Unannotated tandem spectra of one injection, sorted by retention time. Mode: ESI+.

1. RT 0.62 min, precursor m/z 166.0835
103.0432	100
120.0725	97
91.0404	20
95.0359	15
77.0239	14
104.0464	13
105.0344	10
121.0769	8
93.0569	8
79.0376	5
96.0393	4
119.0635	4
118.0565	2

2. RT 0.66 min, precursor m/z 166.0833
120.0723	100
103.0437	92
95.0362	20
105.0330	17
91.0415	12
104.0472	11
121.0746	10
77.0225	10
93.0557	7
119.0664	4
79.0378	3
106.0394	3
102.0326	3
96.0374	3
92.0421	3

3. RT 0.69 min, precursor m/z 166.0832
103.0431	100
120.0708	72
105.0327	14
104.0453	13
77.0229	12
91.0427	8
121.0785	8
95.0351	8
93.0579	5
79.0372	4
118.0545	4
75.0626	3
80.0420	2

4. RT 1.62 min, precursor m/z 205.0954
143.0650	100
146.0520	95
118.0559	64
115.0451	55
144.0704	43
170.0510	34
117.0500	33
130.0569	28
142.0578	25
188.0633	25
147.0537	23
119.0572	19
91.0404	18
132.0710	16
159.0826	16
145.0657	9
158.0802	8
111.0667	8
108.0507	7
116.0440	7
70.0507	7
138.9485	7
131.0622	7
93.0390	6
160.0660	6
133.0784	5
161.0757	5
114.0357	5

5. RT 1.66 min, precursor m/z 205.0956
146.0538	100
118.0553	91
144.0734	62
115.0456	45
143.0656	41
147.0561	24
170.0529	24
130.0564	23
142.0584	22
159.0869	22
117.0504	16
132.0754	12
91.0414	10
188.0696	8
171.0574	7
105.0566	6
145.0659	6
133.0756	5
160.0700	5
119.0593	4
131.0537	4
74.0082	4
116.0458	4
148.0420	4
106.0653	4
181.9877	4
189.0723	4
141.0528	3

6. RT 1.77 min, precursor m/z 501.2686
203.0984	100
283.0934	58
185.1214	56
157.1293	48
300.1178	29
241.0823	22
130.0343	11
317.1420	11
281.1861	11
213.0891	11
282.1635	10
299.1327	10
228.1299	10
198.0891	9
247.0997	9
210.1484	9
217.0726	9
227.0721	9
229.1323	9
318.1443	9
184.1098	9
254.1130	9
256.1183	8
204.1030	8
255.1298	8
305.2038	8
152.0480	8
183.0869	8

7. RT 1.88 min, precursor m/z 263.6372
110.0607	100
227.1124	23
86.0811	11
178.1332	10
93.0303	9
84.0340	8
209.1068	8
228.1234	8
169.0720	7
223.1451	6
111.0637	6
245.1294	6
260.1530	6
255.1600	6
135.0464	6
178.0707	6
214.1963	6
164.0750	5
154.0746	5
244.1569	5
107.0393	5
147.1206	5
181.1033	5
136.0781	5
142.0693	4
95.0483	4
120.0754	4
234.0890	4

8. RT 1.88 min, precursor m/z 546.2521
215.1363	100
230.1103	73
316.1812	27
331.1585	27
231.1142	25
203.0981	18
213.0899	14
313.1496	13
216.1451	12
332.1560	12
181.0928	11
119.0728	10
245.0780	10
227.0690	9
244.1324	9
195.0676	9
298.1762	8
185.0918	7
199.0999	7
252.0887	7
70.0471	7
169.0521	6
296.1245	6
171.1055	6
116.0597	6
74.0442	5
253.0977	5
153.0950	5

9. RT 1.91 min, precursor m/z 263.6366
110.0597	100
84.0311	43
227.1166	33
156.0685	22
209.1018	17
120.0670	17
178.1246	17
238.0952	12
136.0795	12
143.1048	12
86.0836	12
166.0622	11
208.1204	11
93.0271	11
70.0508	10
203.0934	9
119.0387	8
170.1232	8
154.0590	8
169.0026	7
107.0375	7
113.0577	7
210.1022	7
236.1223	7
95.0485	6
159.0920	6
235.1579	6
71.0523	6

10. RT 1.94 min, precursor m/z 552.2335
203.0987	100
136.0690	84
244.1261	20
229.1497	16
159.0646	13
215.1290	12
366.1786	11
352.1605	9
147.0709	9
110.0480	9
156.0751	9
139.0765	8
86.0781	8
205.1059	8
419.2057	8
195.0799	8
245.1048	8
263.1640	8
292.1940	8
152.0479	7
189.0815	7
197.1241	7
326.1753	7
99.0171	7
167.0772	7
181.0863	7
398.1522	7
70.0455	7

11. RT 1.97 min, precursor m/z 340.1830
110.0602	100
266.1215	71
155.0851	34
249.0965	30
323.1485	26
235.0855	25
287.1269	21
305.1317	19
288.1108	18
227.0998	16
130.0477	16
176.0778	15
244.1295	15
306.1367	12
221.0992	10
190.0560	10
129.0984	9
299.1685	9
165.0813	9
147.0752	8
130.0999	8
183.0649	7
253.1597	7
102.0405	7
222.0860	7
232.1188	7
260.1211	7
115.0458	7

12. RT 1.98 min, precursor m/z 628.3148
244.1613	100
628.3139	33
147.1055	24
314.1194	19
226.1509	18
235.0855	17
246.1790	14
227.1475	12
292.1182	12
298.1671	12
259.1676	11
129.0955	11
199.0623	11
456.6670	11
229.1519	10
281.1543	10
313.1410	10
203.0896	10
357.1667	10
362.7087	10
412.2404	10
187.1150	10
230.0985	10
261.1313	10
331.1679	9
101.0576	9
213.0899	9
249.0779	9

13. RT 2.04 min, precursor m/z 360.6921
110.0630	100
129.0919	53
176.1161	43
86.0819	41
107.0395	23
156.0722	23
235.1098	20
139.0465	20
221.1370	19
215.1401	18
171.1059	17
166.0491	16
116.0695	16
178.1307	15
244.1362	15
225.1303	14
319.1343	14
327.1647	14
181.0657	14
207.1378	13
252.1555	13
111.0635	12
257.1601	12
84.0627	12
151.0515	12
185.1146	12
223.1607	11
83.0440	11

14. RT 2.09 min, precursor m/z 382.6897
244.1614	100
183.1464	83
363.1806	35
155.0840	35
286.1846	33
226.1480	32
259.1317	32
110.0626	31
70.0458	30
178.0447	28
181.0951	22
167.0727	22
219.1037	22
197.1229	21
169.1221	21
266.1224	21
215.1399	20
272.1522	19
148.0347	17
341.2187	16
300.1804	15
147.1011	15
217.1228	15
180.0808	14
189.1170	13
175.0980	13
340.6537	13
130.0853	12

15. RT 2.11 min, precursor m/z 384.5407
244.1642	100
110.0627	90
215.1386	86
217.1296	85
259.1365	62
167.0749	57
235.1163	54
183.1436	51
195.0756	46
266.1259	43
147.1084	42
178.0466	42
155.0800	40
252.1365	32
70.0473	27
237.1279	27
84.0296	26
196.0625	26
229.1644	24
185.0881	23
213.0844	21
249.1030	21
211.1443	20
94.0507	19
328.1435	19
226.1508	18
363.1734	17
190.1002	16

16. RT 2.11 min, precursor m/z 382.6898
244.1628	100
110.0605	81
155.0851	51
215.1369	45
266.1264	42
217.1284	40
249.0985	39
70.0496	35
207.1245	35
147.1068	34
363.1783	34
120.0694	33
264.1309	29
178.0505	28
195.0747	26
229.1521	26
259.1357	24
167.0743	24
196.0599	23
235.1226	22
237.1255	18
328.1595	18
84.0298	17
183.1460	17
102.0407	15
156.0963	15
208.1076	14
251.1351	14

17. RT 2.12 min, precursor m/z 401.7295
244.1289	100
299.2075	85
155.1135	57
147.0736	51
183.1480	39
233.1264	37
84.0666	37
129.0927	32
281.1989	31
219.1454	30
261.1243	30
202.1157	29
264.1602	27
201.1239	25
182.1520	24
363.2079	24
282.1830	24
273.1536	23
271.2102	23
269.2010	22
245.1380	17
247.1351	17
70.0510	16
165.0979	16
72.0610	15
75.0298	15
149.8788	15
379.2418	15

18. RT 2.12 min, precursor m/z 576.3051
217.1204	100
314.1717	62
363.1779	58
266.1253	46
229.1556	39
235.1177	31
110.0614	30
315.1652	25
259.1313	24
428.2143	24
419.7137	24
331.1647	23
500.2326	18
405.7274	18
312.1853	17
199.1075	16
155.0875	15
460.2293	14
245.1260	14
363.6833	14
234.1111	13
376.1893	13
244.1239	13
231.1170	12
175.1020	12
218.1213	12
514.2823	12
249.1047	12

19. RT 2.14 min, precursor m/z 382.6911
110.0621	100
259.1353	55
266.1250	53
244.1654	42
155.0853	37
70.0498	36
217.1302	31
167.0737	28
235.1192	28
195.0738	27
363.1781	27
215.1368	26
84.0293	24
213.0852	23
237.1243	19
196.0584	18
207.1132	18
181.0923	17
183.1446	16
191.0805	16
300.1550	15
147.1064	15
226.1499	15
249.0968	15
315.1581	14
102.0434	14
178.0439	13
120.0734	13

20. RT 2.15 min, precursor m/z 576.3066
314.1741	100
217.1147	89
235.1192	58
363.1770	52
266.1254	43
110.0623	33
315.1638	28
428.2114	21
207.1196	20
259.1351	19
155.0871	19
249.0954	19
301.1517	18
419.7227	16
405.7256	14
183.1440	14
391.1736	14
364.1769	13
500.2311	13
218.1183	13
248.1163	11
573.3146	11
226.1162	11
406.2175	10
237.1264	10
167.1107	9
244.1284	9
345.1657	9

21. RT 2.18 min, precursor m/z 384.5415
110.0615	100
215.1377	73
259.1346	45
155.0846	36
207.1224	26
244.1610	24
266.1240	22
235.1154	22
70.0486	19
216.1405	18
249.0973	18
127.0771	17
315.1559	15
363.1784	14
147.1040	13
183.1447	13
167.0759	13
208.1034	12
272.1610	12
237.1202	11
217.1254	11
252.1513	11
236.1226	11
195.0757	10
267.1248	10
226.1516	10
317.1749	9
219.1098	9

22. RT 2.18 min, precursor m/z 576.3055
314.1712	100
217.1191	87
266.1265	43
363.1797	38
235.1163	33
428.2108	32
315.1596	24
218.1217	17
155.0859	16
110.0600	16
249.1000	14
259.1285	13
215.1362	12
183.1451	11
166.0590	10
405.7288	10
491.2273	10
573.3170	10
98.0490	10
211.1400	9
245.1266	9
474.2209	9
500.2387	9
226.1176	9
323.1722	8
207.1194	8
339.2047	7
420.2263	7

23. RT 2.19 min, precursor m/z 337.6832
244.1288	100
143.1098	62
147.0719	59
233.1254	58
72.0655	43
227.1046	34
136.0657	26
130.0430	25
70.0479	19
261.1194	19
245.1265	17
110.0615	12
226.1368	11
132.0704	11
203.1026	11
110.0147	10
150.0815	10
198.1549	10
137.0692	10
102.0405	9
119.0457	9
155.0814	9
183.1510	9
217.1361	9
256.1491	9
167.1268	9
173.1243	9
234.1149	9

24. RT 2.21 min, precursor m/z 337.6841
244.1283	100
143.1115	87
147.0697	77
233.1278	72
227.1039	43
234.1339	21
70.0466	19
72.0663	19
245.1360	17
136.0676	15
171.1094	12
130.0457	11
181.1003	9
261.1208	9
120.0725	8
334.1672	8
228.1042	6
144.1158	6
197.1456	6
115.0731	6
254.9060	6
268.1686	6
278.1761	6
137.0777	6
86.0841	6
139.0466	6
179.1104	6
194.0754	6

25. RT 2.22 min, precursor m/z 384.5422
215.1376	100
127.0799	34
155.0791	34
266.1206	22
216.1384	21
272.1584	17
259.1369	15
169.1281	15
110.0613	14
211.1397	12
183.1440	11
70.0513	11
86.0829	9
235.1233	7
156.0821	7
254.1534	6
173.0858	5
243.1181	5
207.1222	5
101.0592	5
202.1045	5
255.1358	5
328.1510	5
244.1668	4
329.1511	4
143.1124	4
217.1328	4
138.0636	4

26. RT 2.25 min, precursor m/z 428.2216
269.1110	100
215.1365	41
217.1153	34
363.1751	34
397.1607	30
266.1227	26
199.1024	25
235.1205	24
84.0261	23
315.1562	22
294.1742	21
166.0539	21
181.1003	20
318.1780	20
316.1334	19
379.1511	19
70.0488	18
183.1436	18
252.1436	18
414.7932	18
253.0872	17
374.1492	17
197.1241	15
110.0640	15
252.1595	15
219.0982	14
380.1673	14
177.0531	14

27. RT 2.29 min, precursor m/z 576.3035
428.2133	100
217.1268	67
245.1278	64
331.1616	43
110.0607	26
314.1650	26
363.1815	25
235.1290	20
226.1147	20
136.0672	19
198.1171	18
195.1069	18
429.2170	17
315.1565	15
183.1448	15
218.1348	14
230.1189	13
430.2343	12
286.1704	12
573.2968	12
391.1629	12
251.1528	11
263.1365	11
120.0738	11
517.2446	11
244.1365	10
115.0761	10
223.1541	10

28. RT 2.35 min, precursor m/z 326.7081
244.1283	100
185.1627	73
227.0993	73
169.1313	61
147.0703	48
211.1479	40
130.0408	36
213.1610	23
226.1225	23
70.0474	21
86.0819	21
245.1278	20
197.1223	19
84.0263	19
199.0983	18
204.0760	18
249.1383	18
198.1315	15
163.0808	12
285.1229	12
126.0528	11
183.1598	11
230.1372	11
94.0506	11
87.0867	10
166.0574	10
225.1745	10
240.1556	10

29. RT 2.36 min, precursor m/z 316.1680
272.1345	100
200.1482	34
213.0837	21
195.0714	19
255.1044	17
70.0491	16
155.1100	16
183.1198	15
112.0771	13
273.1438	9
227.1129	9
201.1373	8
156.1127	7
214.1036	7
169.1355	6
305.0260	6
184.1273	6
185.0887	6
153.0625	6
130.0467	6
256.1187	5
274.1445	5
86.0723	4
210.0840	4
292.2490	4
146.0482	4
299.1433	4
186.1134	4

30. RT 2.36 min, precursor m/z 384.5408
110.0620	100
266.1260	61
259.1369	46
249.0996	35
70.0466	32
315.1551	29
183.1464	28
235.1208	27
207.1236	21
208.1030	21
363.1796	19
219.1133	19
327.1667	19
215.1427	18
211.1386	18
346.1532	17
328.1453	16
202.1028	15
155.0877	15
314.1552	15
228.1110	13
169.0609	13
213.1226	13
284.1366	12
84.0263	12
178.1308	12
251.1220	12
286.1867	11

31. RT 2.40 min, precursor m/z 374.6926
244.1644	100
167.0790	98
147.1053	42
217.1327	27
120.0710	23
168.0817	21
185.0886	20
104.0418	17
245.1534	17
233.0915	15
226.1470	11
140.0635	10
70.0478	10
163.1299	9
218.1405	9
198.1284	8
150.0584	8
231.1211	8
201.1094	8
241.1303	8
127.0785	8
101.0578	7
265.1332	7
269.1799	7
139.0770	7
319.1835	7
197.1272	7
209.0941	7

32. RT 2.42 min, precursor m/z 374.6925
244.1643	100
167.0766	77
185.0898	45
217.1309	27
226.1498	17
245.1647	17
147.1089	15
120.0718	13
130.0766	12
84.0319	10
70.0477	10
233.0914	8
104.0428	8
129.0945	7
168.0764	7
227.1457	7
102.0402	6
195.0728	5
139.0776	5
122.0558	4
181.1295	4
86.0842	4
140.0683	4
215.0796	4
242.1423	3
282.1599	3
229.1061	3
300.1695	3

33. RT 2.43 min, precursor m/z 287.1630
186.1306	100
70.0446	69
214.1278	61
110.0626	53
178.1278	46
223.1557	38
169.1040	29
112.0771	22
86.0842	19
71.0524	18
155.0895	18
140.0709	14
251.1612	14
197.1037	13
217.1347	12
68.0326	12
120.0666	11
141.0761	11
153.0686	11
83.0474	11
116.0649	11
126.0385	11
81.0321	11
130.0563	11
99.0807	10
175.1233	10
215.1336	10
245.1401	10

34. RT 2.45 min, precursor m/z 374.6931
244.1646	100
167.0754	75
185.0872	29
217.1300	26
147.1043	25
226.1530	17
233.0935	15
104.0422	9
130.0774	9
84.0641	8
84.0318	7
120.0730	6
209.1245	6
245.1511	6
218.1373	6
188.0699	5
86.0843	5
140.0651	5
227.1391	5
168.0723	5
70.0491	5
195.0729	4
94.0517	4
121.0786	4
186.0875	4
122.0549	4
213.0812	3
110.0596	3

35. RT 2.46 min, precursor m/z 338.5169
110.0619	100
244.1662	54
147.1057	29
217.1340	22
129.0913	21
167.1171	16
120.0746	14
84.0673	14
295.1495	13
211.1066	12
285.1196	12
197.1246	11
278.1081	10
168.1165	10
249.1316	10
70.0483	9
240.1322	9
226.1418	9
296.1612	9
182.1004	8
203.1047	8
213.1070	8
230.1528	8
241.1225	8
264.1755	8
276.1431	8
155.0860	8
267.1713	8

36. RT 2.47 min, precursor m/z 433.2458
263.1382	100
70.0514	31
217.1287	20
244.1606	15
216.1167	13
264.1600	12
181.0525	10
327.6629	9
199.1037	9
203.0666	9
71.0524	9
286.1735	9
229.1474	8
300.1587	8
262.9269	8
358.1625	8
402.1698	8
243.0724	8
183.1384	8
226.1476	8
143.1102	7
144.0522	7
202.1049	7
423.1705	7
224.1715	7
166.0785	7
399.4262	7
115.0307	6

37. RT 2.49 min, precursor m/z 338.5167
110.0599	100
244.1631	54
130.0773	42
248.1457	37
120.0718	32
245.1341	32
84.0647	29
129.0930	22
147.1052	20
175.0959	19
111.0642	18
286.1359	18
217.1319	18
176.1151	16
184.1016	15
226.1452	15
70.0437	15
170.0621	14
227.1141	14
218.1293	14
86.0843	13
249.1425	13
266.1558	13
235.1286	12
116.0739	12
99.0808	11
155.0940	11
209.1390	11

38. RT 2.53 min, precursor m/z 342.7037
215.1368	100
243.1331	72
86.0807	26
110.0608	23
183.1422	16
245.1119	15
70.0489	14
216.1433	14
185.1608	13
201.1228	13
225.1167	11
197.1654	11
111.0803	10
85.0108	9
229.1418	9
71.0415	9
230.1124	9
72.0630	8
152.0951	8
168.1087	8
214.1575	8
155.0892	7
252.1046	7
159.0678	7
240.1422	7
214.0896	7
180.0156	7
171.1390	7

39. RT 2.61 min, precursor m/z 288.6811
110.0619	100
223.1527	67
178.1275	43
251.1490	20
116.0636	16
179.1348	13
206.1255	12
111.0674	7
70.0447	7
86.0798	6
224.1521	5
183.1450	5
95.0488	4
117.0652	4
93.0330	4
82.0340	4
134.0721	4
145.0335	4
120.0638	4
149.0919	4
182.1093	3
221.1498	3
135.0768	3
203.0670	3
233.1436	3
83.0446	3
224.8022	3
234.1151	3

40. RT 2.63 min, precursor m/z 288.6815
110.0619	100
223.1534	53
178.1293	43
116.0603	17
251.1514	15
179.1302	11
70.0466	8
224.1553	8
86.0830	7
206.1246	7
93.0310	4
95.0468	3
183.1437	3
111.0658	3
138.0534	3
155.0821	2
151.1146	2

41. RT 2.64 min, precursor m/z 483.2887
215.1405	100
183.1491	31
211.1410	21
308.1976	19
391.2418	19
408.2302	18
409.2458	17
84.0674	14
311.1588	14
212.1348	14
245.1046	13
86.0811	12
226.1038	11
98.0493	11
216.1394	10
421.2851	10
309.2045	10
331.1632	10
313.1671	9
197.1361	8
181.0870	8
200.1074	8
231.1225	8
249.0986	8
194.0849	8
297.6795	8
333.1526	8
469.1613	8

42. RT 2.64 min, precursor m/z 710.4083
215.1364	100
272.1612	51
280.1624	47
227.1010	43
439.2559	41
229.1524	35
478.2657	33
496.2786	28
169.1276	24
197.1249	23
216.1423	21
155.0660	21
211.1454	19
710.3992	19
244.1237	18
268.1728	18
170.0573	17
497.2939	17
199.1022	15
440.2549	14
502.2602	14
449.2342	13
70.0458	12
393.2536	12
310.2096	12
259.1580	11
432.1211	11
493.2794	11

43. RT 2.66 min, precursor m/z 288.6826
110.0623	100
223.1547	43
178.1291	43
116.0602	17
251.1500	16
70.0491	9
111.0643	6
95.0482	6
179.1324	5
206.1270	5
224.1602	4
155.0887	4
234.1211	4
183.1443	3
138.0595	3
93.0329	3
86.0812	3
181.1042	2
83.0472	2

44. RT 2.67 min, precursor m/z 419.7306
230.1124	100
155.0775	84
217.1306	73
183.1464	62
70.0459	56
337.2245	55
252.1375	44
245.1271	38
231.1106	28
399.2109	26
184.1537	24
213.0864	24
240.1658	23
400.2050	22
120.0778	22
302.1472	21
259.1273	17
110.0619	16
365.2016	13
352.1979	13
241.1649	12
324.1700	12
81.0036	11
181.0957	11
338.1301	11
238.0666	11
291.1502	11
185.1672	10

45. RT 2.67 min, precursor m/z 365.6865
167.0775	100
244.1634	44
217.1275	26
147.1072	13
84.0675	13
229.1525	11
212.1314	11
130.0611	10
288.0263	10
223.1138	9
255.1613	8
127.0787	8
136.0640	8
70.0478	7
153.0958	7
235.1211	7
245.1513	7
155.0820	7
162.0977	7
215.0847	7
86.0844	7
101.0579	7
199.1348	7
129.0916	6
139.0396	6
234.0903	6
236.1232	6
183.1085	6

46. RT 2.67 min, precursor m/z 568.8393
230.1124	100
226.1160	37
213.0859	25
468.2506	23
339.2047	15
243.1357	11
231.1170	9
70.0458	9
198.1189	8
469.2517	8
553.3409	7
340.2032	7
215.1360	7
440.2475	6
183.1442	6
322.1943	6
342.2144	6
169.1318	6
371.1900	6
227.1225	6
422.2731	6
214.0802	5
129.0865	5
450.2437	5
348.2002	5
167.0834	5
229.1318	4
86.0848	4

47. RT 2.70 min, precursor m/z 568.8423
230.1137	100
226.1186	39
468.2471	29
339.2025	20
213.0864	19
198.1216	15
231.1133	9
243.1379	9
70.0494	8
469.2523	7
129.0914	7
340.2007	6
115.0783	6
183.1433	5
356.2222	5
197.1292	5
553.3344	5
214.1529	4
215.1364	4
200.1669	4
438.2685	4
227.1182	4
184.1112	3
214.0879	3
242.1503	3
371.1911	3
538.3731	3
86.0835	3

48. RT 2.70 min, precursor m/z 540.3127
215.1373	100
200.1365	76
211.1376	19
216.1391	18
294.1809	16
86.0847	15
316.1817	14
391.2350	12
183.1450	12
230.1176	11
537.3047	11
155.1118	10
156.1123	9
201.1257	8
409.2490	8
422.2431	8
312.1925	7
311.1867	7
213.0888	7
519.2943	6
260.1516	6
70.0472	6
426.2711	6
410.2382	6
229.1320	6
523.2827	6
197.1308	5
509.3075	5

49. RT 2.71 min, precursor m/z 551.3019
326.2098	100
229.1529	73
200.1373	43
183.1406	25
215.1338	14
223.1494	11
201.1279	8
247.1043	7
195.1097	7
86.0828	7
230.1141	7
308.2007	6
327.2100	6
211.1452	5
228.1302	5
70.0458	4
437.7354	4
155.1011	4
307.1868	4
141.0917	4
184.1019	4
126.0480	4
289.1742	4
389.2239	4
110.0686	4
266.1505	4
539.2364	3
522.0140	3

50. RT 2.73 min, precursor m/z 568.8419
230.1128	100
226.1171	47
468.2456	27
339.2025	22
213.0844	19
231.1158	14
198.1219	12
115.0793	10
227.1200	9
129.0932	7
243.1351	7
133.0536	6
469.2482	6
553.3326	5
340.2042	4
215.1353	4
356.2162	4
197.1264	4
311.2042	4
371.1902	4
329.1823	4
183.1476	4
86.0826	3
321.1859	3
453.2755	3
244.1349	3
567.3234	3
284.1192	2

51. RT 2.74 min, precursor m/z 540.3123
215.1393	100
200.1365	32
308.1924	19
183.1385	19
211.1408	18
201.1275	15
141.0972	13
155.1101	13
230.1109	12
537.3045	12
345.2090	12
368.1771	9
70.0489	9
86.0784	9
325.1884	9
409.2446	9
256.1276	9
229.1468	9
509.3096	9
311.6751	8
281.2083	8
199.0957	8
280.1986	7
294.1780	7
173.1217	7
312.1852	7
426.2906	6
191.1212	6

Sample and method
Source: Pseudomonas aeruginosa
Instrument: microTOF LC
Sample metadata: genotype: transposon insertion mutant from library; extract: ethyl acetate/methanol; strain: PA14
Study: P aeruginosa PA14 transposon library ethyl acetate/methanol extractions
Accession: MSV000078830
